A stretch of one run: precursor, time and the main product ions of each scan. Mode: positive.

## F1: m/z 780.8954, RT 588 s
115.0691 35
117.0869 74
133.0816 26
157.1190 31
159.1352 33
175.1295 100
177.1094 24
233.1717 60
291.2122 29
337.0995 29
349.2550 19
367.2721 25
679.4600 15
769.4855 17

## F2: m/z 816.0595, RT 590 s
157.1197 26
175.1289 35
186.1196 28
215.1416 26
233.1711 40
244.1640 36
273.1852 35
389.2484 36
447.2925 40
563.3770 30
813.0826 45
813.5770 47
814.0867 25
816.0579 100

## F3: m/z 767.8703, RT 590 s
99.0734 25
117.0862 100
133.0769 29
157.1178 40
175.1292 86
177.1105 32
215.1626 20
233.1718 96
234.1747 20
291.2150 54
337.1059 43
349.2526 24
507.3159 23
631.4894 25

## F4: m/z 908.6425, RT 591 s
87.0379 23
99.0756 34
115.0702 29
117.0870 62
157.1163 41
175.1315 42
233.1697 86
277.2015 16
349.2571 20
563.3693 16
905.6577 19
906.1654 20
906.6718 18
908.6381 100

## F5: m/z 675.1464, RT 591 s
97.0593 3
99.0761 5
115.0712 6
117.0875 8
157.1196 3
172.1026 3
175.1287 14
176.1276 3
177.1109 3
233.1730 13
291.2139 3
337.1016 52
365.1341 100
366.1355 3

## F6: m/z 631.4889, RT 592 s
133.0854 3
175.1275 4
321.2372 49
322.2404 6
333.2377 100
334.2416 20
337.1103 6
389.2471 3
527.3385 3
621.4143 3
623.3936 3
629.4304 11
629.7617 9
631.4880 21

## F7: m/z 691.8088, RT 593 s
99.0766 24
115.0712 23
117.0858 100
157.1196 64
175.1292 78
177.1116 20
233.1745 68
291.2155 25
313.2702 22
389.2487 23
447.2848 18
523.3052 18
563.3742 24
679.4583 21

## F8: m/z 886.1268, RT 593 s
117.0850 36
157.1182 61
175.1305 84
233.1714 52
234.1763 32
291.2122 27
360.2490 22
379.2675 20
488.8560 22
530.3868 19
709.4875 18
883.6477 48
884.1562 49
886.1273 100

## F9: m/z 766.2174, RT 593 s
99.0771 22
115.0728 29
117.0868 100
133.0811 19
157.1192 69
175.1288 89
195.1180 20
215.1613 20
233.1711 90
234.1768 26
291.2139 29
337.1022 25
349.2572 26
407.2977 20

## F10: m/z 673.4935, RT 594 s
115.0713 35
117.0877 54
137.1012 16
157.1204 42
159.1353 15
175.1301 100
233.1742 66
234.1725 18
273.1930 15
283.1694 18
291.2137 53
365.1382 22
447.2914 24
623.3962 25

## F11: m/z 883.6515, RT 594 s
99.0709 21
117.0867 45
157.1192 49
159.1342 22
175.1309 94
233.1706 100
237.1556 27
244.1634 33
273.1814 24
291.2143 28
349.2593 29
379.2696 34
621.4184 25
883.6500 58

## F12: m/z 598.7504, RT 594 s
117.0868 46
157.1166 21
175.1307 100
233.1754 29
234.1769 20
337.1006 39
349.2546 31
361.2211 24
389.2510 48
447.2913 39
460.2956 21
477.2998 27
505.3315 46
563.3784 23

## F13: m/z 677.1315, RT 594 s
117.0875 7
157.1188 2
175.1293 4
233.1732 6
291.2170 2
337.1019 46
338.1056 5
365.1344 100
366.1383 15

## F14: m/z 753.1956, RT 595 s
99.0767 17
115.0712 23
117.0869 73
133.0816 19
157.1191 49
175.1292 100
177.1095 16
215.1587 16
233.1727 65
234.1774 10
291.2134 10
337.0992 14
349.2538 11
625.3752 11

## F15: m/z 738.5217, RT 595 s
115.0744 30
116.0762 14
117.0867 60
133.0823 14
157.1192 19
175.1312 100
176.1351 13
233.1731 46
239.1333 14
273.1813 14
291.2141 13
389.2424 20
465.3332 13
665.4589 12

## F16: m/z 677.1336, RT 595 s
115.0697 3
117.0863 6
173.0916 2
175.1282 8
233.1711 5
337.1028 44
338.1064 5
365.1335 100
366.1353 11
447.2914 3

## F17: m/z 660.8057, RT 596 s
87.0397 26
115.0728 41
117.0885 82
133.0845 33
157.1182 35
175.1302 100
176.1326 25
191.1255 17
215.1645 19
233.1723 83
291.2153 21
377.2174 19
447.2910 17
505.3309 27

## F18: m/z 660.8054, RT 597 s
99.0781 19
115.0703 23
117.0869 71
147.0997 18
157.1216 28
175.1288 100
233.1711 60
255.1524 25
313.1956 27
405.2489 22
447.2919 19
493.2953 27
507.3034 19
593.3880 22

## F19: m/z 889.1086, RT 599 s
117.0879 35
157.1198 16
159.1394 12
175.1281 20
233.1809 18
244.1678 25
331.2285 14
407.2971 15
477.2993 17
756.5509 17
886.1231 40
886.6284 76
887.1362 36
889.1082 100

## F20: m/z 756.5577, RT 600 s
99.0781 2
115.0738 2
117.0890 2
175.1302 4
221.1387 2
233.1712 2
291.2133 2
337.1032 4
389.2492 2
433.2683 2
564.3837 2
607.4144 2
621.4184 2
756.5595 100

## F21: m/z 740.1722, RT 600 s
99.0754 21
117.0876 39
118.0911 16
157.1181 35
175.1308 62
215.1620 25
233.1722 100
283.2785 17
291.2130 41
389.2509 17
432.2765 17
573.5292 23
574.5310 38
621.4235 15

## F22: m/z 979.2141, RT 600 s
101.0936 15
115.0721 18
117.0879 37
157.1176 46
175.1312 45
207.1373 13
233.1733 35
234.1703 13
273.2120 14
407.2931 14
660.4876 13
756.5638 19
836.5806 19
979.2061 100

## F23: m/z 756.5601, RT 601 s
117.0887 4
133.0821 2
157.1158 3
175.1291 2
233.1720 3
313.1914 2
337.1035 8
365.1341 3
505.3306 3
549.3631 2
563.3770 3
597.3447 3
622.4177 3
756.5602 100

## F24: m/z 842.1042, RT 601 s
99.0790 30
117.0866 47
157.1194 57
175.1299 100
186.1206 34
233.1741 88
273.1880 31
291.2159 34
349.2574 37
389.2515 34
407.2990 37
563.3771 28
679.4694 30
842.1046 44

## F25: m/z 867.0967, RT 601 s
117.0862 33
157.1177 18
175.1297 20
206.1380 17
215.1419 19
233.1716 25
389.2562 20
433.2755 17
563.3783 17
723.4865 20
864.1156 49
864.6192 68
865.1245 24
867.0992 100

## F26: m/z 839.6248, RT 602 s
115.0716 23
117.0868 55
157.1202 34
175.1299 100
215.1400 25
233.1737 74
273.1878 40
291.2114 34
367.2674 26
389.2444 22
505.3321 23
621.4161 30
795.5466 26
839.6271 43

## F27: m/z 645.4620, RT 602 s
99.0781 20
115.0696 37
117.0874 100
157.1188 23
159.1324 21
175.1295 100
233.1731 83
291.2156 28
337.1018 53
389.2469 24
505.3311 26
621.4176 40
622.4261 23
642.4778 22

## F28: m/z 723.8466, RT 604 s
99.0759 25
115.0691 23
117.0862 80
157.1192 40
175.1289 88
186.1207 28
233.1729 100
273.1824 28
291.2162 63
349.2588 25
389.2501 22
447.2930 21
621.4193 31
679.4610 27

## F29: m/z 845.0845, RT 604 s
157.1181 28
175.1305 25
186.1211 23
233.1721 29
244.1635 20
273.1852 21
389.2484 23
505.3318 23
563.3770 20
679.4658 23
842.0997 33
842.6090 49
843.1064 22
845.0818 100

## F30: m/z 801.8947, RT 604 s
99.0752 29
115.0720 30
117.0863 100
157.1201 60
175.1304 66
186.1217 16
215.1594 22
233.1749 52
274.1728 15
291.2106 28
349.2569 20
371.2206 21
521.3159 20
797.5099 15

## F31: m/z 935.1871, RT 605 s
115.0727 29
117.0874 44
157.1189 39
175.1288 62
186.1217 22
217.1774 18
233.1730 61
244.1681 16
273.1841 29
291.2130 21
690.4987 14
695.4563 16
811.5237 16
935.1890 100

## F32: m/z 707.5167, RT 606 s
89.0560 3
115.0707 3
117.0882 13
157.1198 6
159.1362 3
175.1294 21
177.1101 3
233.1722 14
291.2165 9
337.1019 5
365.1344 100
366.1368 27
367.1454 5
621.4176 4

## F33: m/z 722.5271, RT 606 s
115.0715 37
117.0873 69
157.1194 35
175.1299 100
177.1104 14
233.1731 65
273.1869 14
291.2159 28
438.2865 24
447.2915 24
505.3365 22
563.3754 18
621.4191 19
679.4584 16

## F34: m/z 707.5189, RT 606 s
99.0763 3
115.0721 4
117.0871 16
157.1192 7
175.1296 16
177.1072 3
215.1552 3
233.1708 19
291.2137 6
365.1349 100
366.1383 22
367.1452 6
375.2284 3
621.4083 3

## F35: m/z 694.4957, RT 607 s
87.0403 24
115.0709 24
117.0875 79
133.0811 33
157.1197 52
175.1298 84
191.1275 26
233.1712 100
255.1535 24
291.2083 26
337.1015 21
349.2587 33
447.2893 22
681.4413 22

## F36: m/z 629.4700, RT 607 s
115.0736 38
117.0869 69
133.0816 28
157.1191 44
175.1289 100
233.1733 83
291.2164 35
349.2554 30
389.2502 40
447.2890 31
521.3320 33
579.3734 31
621.4209 31
629.4701 45

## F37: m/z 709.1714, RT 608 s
99.0778 6
115.0720 9
117.0868 25
133.0817 6
157.1201 14
175.1290 26
186.1200 4
233.1716 15
291.2151 6
349.1846 5
365.1347 100
366.1366 18
465.3404 4
505.3374 4

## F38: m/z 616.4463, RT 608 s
117.0881 100
157.1207 33
175.1302 77
215.1593 29
233.1721 47
291.2140 29
337.1046 26
389.2516 40
419.2583 35
505.3376 44
535.3478 29
563.3694 51
613.4757 29
614.4775 33

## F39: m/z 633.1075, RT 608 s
115.0704 40
117.0875 71
157.1179 44
175.1286 63
186.1193 37
191.1234 40
233.1741 100
347.2051 41
389.2517 68
405.2442 39
447.2913 63
463.2902 56
505.3359 64
563.3748 49

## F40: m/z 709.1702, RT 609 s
99.0767 11
115.0718 11
117.0867 36
133.0830 8
157.1198 16
175.1296 26
233.1730 25
291.2158 12
365.1348 100
366.1382 28
447.2887 8
505.3302 7
639.3930 7
697.4315 7

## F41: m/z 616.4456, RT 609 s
99.0762 31
117.0870 52
157.1162 31
175.1311 100
233.1716 84
291.2135 22
419.2575 32
447.2909 39
477.3045 25
505.3399 28
535.3483 22
563.3734 44
593.3960 21
613.4752 21

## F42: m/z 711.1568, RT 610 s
117.0873 86
133.0816 24
157.1181 57
175.1297 100
233.1707 62
291.2154 27
349.1784 23
365.1331 97
366.1389 77
367.1421 21
447.2856 28
505.3286 32
563.3734 23
639.3936 23

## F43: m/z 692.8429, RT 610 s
99.0753 17
115.0717 29
117.0860 84
133.0836 16
157.1198 35
175.1296 56
176.1351 12
202.1154 13
233.1716 100
234.1760 19
291.2138 29
349.2530 23
357.2758 29
537.3250 13

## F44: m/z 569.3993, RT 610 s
115.0712 30
117.0875 61
157.1206 37
175.1314 97
186.1224 29
233.1707 54
351.2315 31
380.2454 30
389.2513 95
438.2828 25
447.2929 100
503.3223 26
505.3274 63
563.3803 66

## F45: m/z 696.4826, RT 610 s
115.0709 21
117.0872 84
157.1188 58
159.1353 23
175.1287 100
215.1621 21
233.1722 76
291.2131 30
349.2582 34
389.2545 18
447.2874 19
505.3298 26
679.4623 26
681.4432 20

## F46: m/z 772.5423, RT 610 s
99.0764 41
115.0720 34
117.0875 96
133.0817 16
157.1183 48
175.1300 100
205.1392 14
215.1590 19
233.1721 60
234.1755 14
291.2154 42
349.2583 17
679.4578 15
767.5065 15

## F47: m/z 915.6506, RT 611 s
99.0777 21
117.0862 37
157.1192 31
159.1348 23
175.1308 67
233.1721 49
244.1598 28
273.1833 49
349.2601 20
407.2956 20
912.6749 43
913.1756 46
913.6736 21
915.6512 100

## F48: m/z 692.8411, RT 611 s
115.0705 34
117.0866 100
157.1196 29
175.1290 75
233.1724 69
234.1740 13
291.2150 24
357.2777 23
447.2910 17
563.3735 14
595.3638 13
607.4028 15
679.4600 16
681.4473 14

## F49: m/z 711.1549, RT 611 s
115.0705 17
117.0879 39
157.1193 31
175.1298 34
215.1590 18
233.1721 41
291.2168 17
365.1333 100
366.1379 44
367.1476 15
389.2488 21
447.2883 23
505.3314 16
679.4575 18

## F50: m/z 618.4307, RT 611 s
117.0871 44
157.1191 51
175.1288 100
205.1428 36
233.1704 55
255.1559 30
263.1848 37
291.2111 41
371.2361 36
419.2579 46
433.2688 32
447.2932 65
477.2972 59
505.3369 51

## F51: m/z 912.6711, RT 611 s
87.0388 27
117.0876 63
157.1168 47
175.1296 90
230.1478 21
233.1722 100
263.1816 23
273.1964 19
389.2561 25
447.2918 28
465.3407 23
505.3418 20
762.5765 20
912.6689 60

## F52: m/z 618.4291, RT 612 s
117.0887 43
175.1319 70
186.1206 52
233.1716 77
331.2112 44
361.2226 43
389.2490 63
419.2535 58
447.2879 100
477.2982 79
505.3269 43
535.3417 48
563.3724 70
593.3833 42

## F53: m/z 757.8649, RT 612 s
99.0758 40
115.0708 54
117.0885 53
133.0811 32
157.1196 75
175.1299 100
233.1739 85
273.1855 26
291.2148 44
337.1007 62
433.2744 23
445.2227 34
447.2935 23
757.8610 25

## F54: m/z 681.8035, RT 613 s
117.0867 5
157.1180 2
175.1296 5
233.1714 5
337.1017 52
338.1055 13
365.1335 100
366.1363 29
367.1380 4

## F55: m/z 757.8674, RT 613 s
99.0767 20
115.0714 30
117.0870 72
133.0816 16
157.1177 59
159.1364 19
175.1286 100
186.1208 16
233.1736 75
234.1756 24
291.2148 19
337.1054 40
349.2540 16
445.2327 16

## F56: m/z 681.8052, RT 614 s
117.0880 3
157.1173 3
175.1280 5
233.1723 5
337.1025 49
338.1059 10
365.1340 100
366.1380 29
367.1388 6

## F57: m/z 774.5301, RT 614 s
99.0768 34
115.0712 54
117.0863 79
133.0829 62
157.1186 61
175.1292 100
230.1483 30
233.1722 67
291.2150 52
349.2613 27
427.2894 28
447.2872 30
772.5330 25
774.5275 33

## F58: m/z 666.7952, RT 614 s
115.0728 44
117.0872 65
133.0833 25
157.1174 50
175.1299 100
233.1722 87
244.1667 26
291.2192 35
337.1020 23
447.2982 24
463.2807 24
477.3031 23
507.3046 33
563.3666 24

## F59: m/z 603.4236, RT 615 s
115.0696 33
117.0868 69
175.1306 87
208.1318 34
233.1726 100
291.2105 50
389.2524 47
433.2793 55
447.2895 37
491.3157 32
505.3325 45
549.3591 50
563.3729 70
564.3950 36

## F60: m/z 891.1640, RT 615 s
99.0772 56
115.0714 34
117.0854 49
157.1215 36
175.1303 100
206.1355 27
215.1617 35
233.1737 69
244.1632 27
273.1863 26
291.2116 36
302.2056 39
353.2522 25
891.1685 63

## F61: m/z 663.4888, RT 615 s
115.0708 49
117.0874 91
133.0815 30
157.1210 45
175.1308 100
176.1312 22
197.1184 23
233.1731 71
291.2138 39
419.2599 30
447.2959 25
477.3016 34
505.3390 23
563.3738 29

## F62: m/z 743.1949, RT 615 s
115.0724 37
117.0875 44
133.0833 25
157.1188 53
159.1333 30
175.1313 100
233.1711 59
291.2169 27
383.2618 19
565.3593 19
679.4707 21
740.5626 85
741.5714 58
743.1958 19

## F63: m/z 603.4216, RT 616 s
115.0703 36
117.0865 100
173.1121 42
175.1319 56
176.1333 42
186.1229 38
233.1721 81
291.2207 36
389.2426 38
447.2881 72
491.3163 47
505.3333 79
549.3596 64
563.3765 48

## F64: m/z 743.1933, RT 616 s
108.0821 20
115.0709 72
117.0867 74
157.1198 66
175.1308 90
215.1572 34
233.1716 100
234.1785 21
291.2135 40
337.1039 20
377.2093 21
447.2861 19
740.5615 78
741.5616 39

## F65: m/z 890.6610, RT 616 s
117.0889 48
157.1186 58
175.1298 100
186.1200 48
208.1335 28
215.1599 25
233.1733 97
273.1850 33
291.2161 45
349.2606 28
407.2948 22
447.2911 22
665.4393 24
890.6636 57

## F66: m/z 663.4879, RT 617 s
115.0710 23
117.0872 100
157.1182 35
175.1288 100
177.1078 25
233.1719 71
255.1533 26
291.2139 33
337.1000 31
389.2539 29
447.2910 20
449.2657 18
505.3303 19
623.3966 22

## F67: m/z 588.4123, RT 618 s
117.0859 83
175.1287 38
226.9451 60
233.1702 61
255.1524 29
337.1068 26
389.2473 75
390.2527 28
409.2684 39
447.2879 100
467.3055 27
503.3173 28
505.3382 87
563.3842 37

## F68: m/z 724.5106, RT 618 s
115.0718 28
117.0860 80
157.1205 47
175.1287 100
233.1726 47
273.1852 42
291.2114 38
349.2508 32
447.2924 40
505.3331 35
506.3305 28
563.3726 42
621.4211 38
679.4594 39

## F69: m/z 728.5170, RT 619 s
99.0774 14
115.0696 25
117.0861 46
157.1183 41
175.1310 100
195.1196 14
233.1739 69
255.1499 16
291.2106 15
337.1040 24
593.3851 16
676.4769 17
725.4802 29
726.1597 30

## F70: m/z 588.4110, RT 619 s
117.0854 64
157.1198 32
175.1304 100
186.1191 30
233.1691 41
337.1048 30
342.2186 26
371.7341 25
389.2510 45
445.2782 32
447.2899 92
467.8109 27
505.3331 65
563.3752 59

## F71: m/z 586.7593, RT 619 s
117.0885 93
157.1200 59
175.1284 72
186.1224 31
215.1394 31
233.1736 29
389.2487 57
438.2880 28
447.2922 100
448.2891 34
505.3340 69
507.3378 30
563.3795 52
564.3748 25

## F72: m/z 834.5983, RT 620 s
100.0777 12
115.0722 30
117.0872 95
133.0823 18
157.1189 53
175.1307 100
191.1273 15
215.1427 19
233.1733 58
273.1960 14
274.1829 16
291.2070 22
465.3448 14
832.9241 12

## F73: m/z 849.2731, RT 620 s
99.0787 18
115.0697 45
117.0875 70
157.1179 100
159.1343 18
175.1303 80
191.1235 20
233.1698 56
235.1590 16
244.1607 22
283.1743 18
309.2274 16
552.8917 18
849.2726 21

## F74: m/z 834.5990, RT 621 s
99.0746 10
115.0721 13
117.0862 54
133.0839 11
137.1037 11
157.1179 32
159.1356 16
175.1307 100
215.1617 19
233.1709 62
291.2115 25
331.2594 12
407.2958 19
430.2944 16

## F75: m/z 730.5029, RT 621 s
99.0784 35
117.0879 87
151.0824 28
157.1189 53
175.1306 100
177.1134 44
195.1212 25
233.1722 97
291.2151 53
337.1075 26
349.2566 28
563.3774 27
623.3928 26
681.4332 27

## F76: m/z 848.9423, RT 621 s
99.0767 22
115.0714 34
117.0871 99
157.1221 40
159.1341 33
175.1286 100
176.1348 38
233.1718 67
234.1779 16
273.2166 18
496.3446 20
621.4289 18
692.4786 19
848.9407 21

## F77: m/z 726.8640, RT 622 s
115.0715 37
117.0863 64
133.0816 23
157.1196 98
175.1297 100
176.1350 24
177.1103 27
195.1209 24
233.1697 82
291.2121 39
349.2576 22
407.2990 22
621.4115 22
679.4583 37

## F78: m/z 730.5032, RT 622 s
115.0704 18
117.0868 39
133.0824 14
157.1182 38
175.1299 100
215.1585 17
233.1708 44
291.2196 12
297.1894 13
337.1006 23
407.2990 12
491.3298 13
519.3190 12
728.5087 13

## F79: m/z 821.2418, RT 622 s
115.0718 40
117.0872 87
133.0843 20
157.1190 83
175.1295 100
215.1600 49
226.9489 17
233.1721 82
291.2135 40
407.2943 18
811.5245 17
817.5584 21
819.5909 18
821.2401 26

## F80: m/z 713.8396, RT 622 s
89.0548 23
99.0748 23
115.0709 40
117.0875 40
133.0791 28
157.1188 82
175.1308 83
177.1094 27
215.1411 27
233.1726 100
291.2143 38
477.3002 24
547.3428 25
579.3629 21

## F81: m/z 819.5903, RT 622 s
115.0716 50
117.0870 100
118.0904 21
133.0838 26
157.1193 44
159.1353 41
175.1292 79
177.1086 20
197.1098 16
233.1750 43
291.2138 42
452.7918 16
460.8258 18
819.5821 28

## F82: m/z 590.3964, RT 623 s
117.0849 28
175.1308 17
186.1217 24
233.1715 18
389.2479 51
409.2649 15
447.2901 51
448.2918 14
505.3383 32
563.3771 24
564.3855 16
587.5458 26
588.5511 26
590.3954 100

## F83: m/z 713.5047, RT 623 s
99.0758 40
115.0700 41
117.0863 87
133.0812 21
157.1185 41
175.1281 100
176.1325 23
177.1034 34
197.1112 21
221.1408 21
233.1703 75
291.2126 54
349.2664 19
695.4462 20

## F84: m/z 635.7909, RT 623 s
99.0779 25
115.0714 40
117.0868 52
157.1182 36
175.1299 71
233.1711 100
291.2128 28
361.2271 26
390.2519 21
447.2893 39
478.3084 22
505.3333 28
621.4210 46
633.4982 26

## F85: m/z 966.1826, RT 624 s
157.1169 34
173.1127 12
175.1279 59
179.1051 12
233.1745 23
252.1585 13
270.7051 13
291.2163 15
387.2985 12
465.3417 14
963.7018 38
964.2198 40
964.6156 16
966.1860 100

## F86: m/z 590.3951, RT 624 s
175.1284 18
233.1726 20
331.2096 14
371.2416 17
380.2450 15
389.2466 31
447.2920 26
467.3120 14
505.3365 24
563.3708 28
564.3770 12
587.5453 26
588.5508 19
590.3972 100

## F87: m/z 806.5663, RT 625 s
99.0768 48
115.0708 51
117.0867 39
157.1211 73
159.1326 21
175.1280 100
215.1624 25
233.1713 87
291.2147 22
327.2004 28
395.2682 19
753.4938 20
803.5610 24
804.5667 23

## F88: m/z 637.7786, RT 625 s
115.0710 31
117.0837 56
157.1243 42
175.1302 70
233.1726 100
273.1837 41
361.2170 34
389.2489 35
419.2592 37
447.2920 34
505.3291 38
535.3420 35
563.3706 49
621.4168 37

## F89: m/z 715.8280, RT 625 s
99.0771 16
115.0714 29
117.0854 57
118.0893 19
133.0842 20
157.1176 31
175.1295 72
233.1717 100
234.1774 16
433.2720 17
521.3296 18
535.3528 23
593.3763 16
681.4324 17

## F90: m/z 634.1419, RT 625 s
115.0700 21
117.0856 60
157.1170 47
175.1318 100
233.1703 41
255.1562 19
291.2131 34
389.2528 22
419.2704 21
447.2890 35
448.2959 19
505.3316 28
563.3707 29
621.4187 50

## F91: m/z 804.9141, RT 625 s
99.0795 21
115.0726 62
117.0865 66
157.1223 25
175.1290 100
194.1155 18
206.1367 23
215.1618 25
233.1725 65
291.2153 23
367.2390 17
391.2299 19
802.8907 27
803.2282 28

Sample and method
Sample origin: Mus musculus
MS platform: maXis
Sample: strain: C57BL/6NHsd; material: feces
Data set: Letrozole Treated Mice Fecal Metabolome
